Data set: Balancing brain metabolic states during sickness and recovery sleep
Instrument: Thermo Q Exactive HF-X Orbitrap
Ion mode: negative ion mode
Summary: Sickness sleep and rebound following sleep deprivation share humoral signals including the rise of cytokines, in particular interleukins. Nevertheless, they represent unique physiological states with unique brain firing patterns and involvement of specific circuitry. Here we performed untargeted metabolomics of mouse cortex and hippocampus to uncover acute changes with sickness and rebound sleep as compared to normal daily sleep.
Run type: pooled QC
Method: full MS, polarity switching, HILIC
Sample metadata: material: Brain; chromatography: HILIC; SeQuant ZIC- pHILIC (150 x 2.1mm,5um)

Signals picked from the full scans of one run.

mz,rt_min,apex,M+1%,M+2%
253.130,8.84,5.3e5,-,-
424.033,8.84,3.8e5,-,-
93.034,8.86,4.4e6,-,-
129.092,8.86,2.5e6,-,-
146.046,8.86,7.4e5,-,-
458.048,8.86,3.9e5,-,-
108.012,8.86,3.1e5,-,-
101.061,8.88,4.5e6,-,-
161.045,8.88,4.3e6,-,-
138.019,8.88,3.6e6,-,-
653.140,8.88,2.9e6,22,-
793.172,8.88,4.0e5,-,-
143.046,8.88,3.2e5,-,-
121.029,8.89,4.4e6,-,-
87.045,8.89,3.2e6,-,-
127.051,8.89,2.2e6,-,-
431.091,8.89,1.8e6,14,10
166.054,8.91,2.4e6,8,-
418.069,8.91,8.5e5,-,-
306.060,8.91,4.9e5,-,-
498.103,8.91,4.1e5,-,-
143.108,8.93,3.4e6,-,-
87.009,8.93,1.4e6,-,-
129.541,8.93,6.4e5,-,-
135.541,8.93,5.9e5,-,-
197.057,8.93,4.5e5,-,-
260.089,8.93,4.4e5,-,-
286.060,8.93,4.0e5,-,-
302.099,8.93,3.6e5,-,-
185.057,8.93,3.1e5,-,-
121.029,8.95,4.0e6,-,-
613.160,8.95,3.2e6,24,7
288.066,8.95,2.1e6,-,-
188.056,8.95,2.0e6,-,-
254.078,8.95,1.9e6,11,-
153.532,8.95,1.6e6,-,-
228.099,8.95,1.2e6,9,-
115.040,8.95,1.1e6,-,-
210.088,8.95,1.1e6,-,-
160.007,8.95,8.4e5,-,-
143.046,8.95,7.8e5,-,-
388.058,8.95,6.5e5,-,-
257.054,8.95,4.3e5,-,-
153.033,8.95,4.1e5,-,-
408.011,8.95,4.1e5,-,-
99.045,8.95,3.6e5,-,-
153.067,8.95,3.5e5,-,-
307.074,8.97,3.5e6,-,-
124.007,8.97,3.2e6,-,-
76.521,8.97,2.7e6,-,-
145.047,8.97,1.7e6,-,-
145.077,8.97,1.1e6,-,-
218.067,8.97,9.9e5,-,-
969.187,8.97,8.7e5,48,-
145.051,8.97,7.4e5,-,-
76.771,8.97,3.8e5,-,-
306.066,8.99,2.5e6,-,-
306.068,8.99,2.4e6,-,-
147.066,8.99,1.9e6,-,-
177.034,8.99,5.6e5,-,-
808.171,8.99,4.8e5,-,-
145.055,8.99,4.1e5,-,-
167.044,8.99,3.7e5,-,-
281.045,8.99,3.6e5,-,-
145.093,8.99,3.6e5,-,-
306.173,8.99,3.2e5,-,-
84.045,8.99,3.0e5,-,-
121.029,9.01,4.0e6,-,-
138.019,9.01,3.7e6,-,-
143.108,9.01,3.4e6,-,-
76.520,9.01,3.2e6,-,-
145.048,9.01,2.3e6,-,-
145.066,9.01,1.4e6,-,-
291.131,9.01,1.2e6,-,-
306.090,9.01,9.5e5,-,-
121.041,9.01,8.2e5,-,-
227.044,9.01,5.2e5,-,-
635.142,9.01,4.9e5,-,-
482.040,9.01,4.5e5,-,-
221.118,9.01,3.7e5,-,-
125.035,9.02,6.9e5,-,-
107.025,9.02,4.2e5,-,-
314.097,9.02,3.6e5,-,-
128.032,9.02,3.1e5,-,-
328.058,9.04,1.4e6,-,-
101.072,9.04,1.0e6,-,-
170.046,9.04,3.2e5,-,-
809.155,9.04,3.2e5,-,-
131.046,9.06,2.4e6,-,-
129.019,9.06,2.4e6,-,-
487.178,9.06,1.6e6,21,-
144.067,9.06,8.4e5,-,-
146.077,9.06,8.1e5,-,-
131.001,9.06,7.0e5,-,-
103.999,9.06,3.8e5,-,-
231.062,9.08,1.3e6,-,-
263.009,9.08,1.1e6,-,-
168.028,9.08,1.0e6,-,-
146.561,9.08,9.1e5,-,-
145.533,9.08,8.6e5,-,-
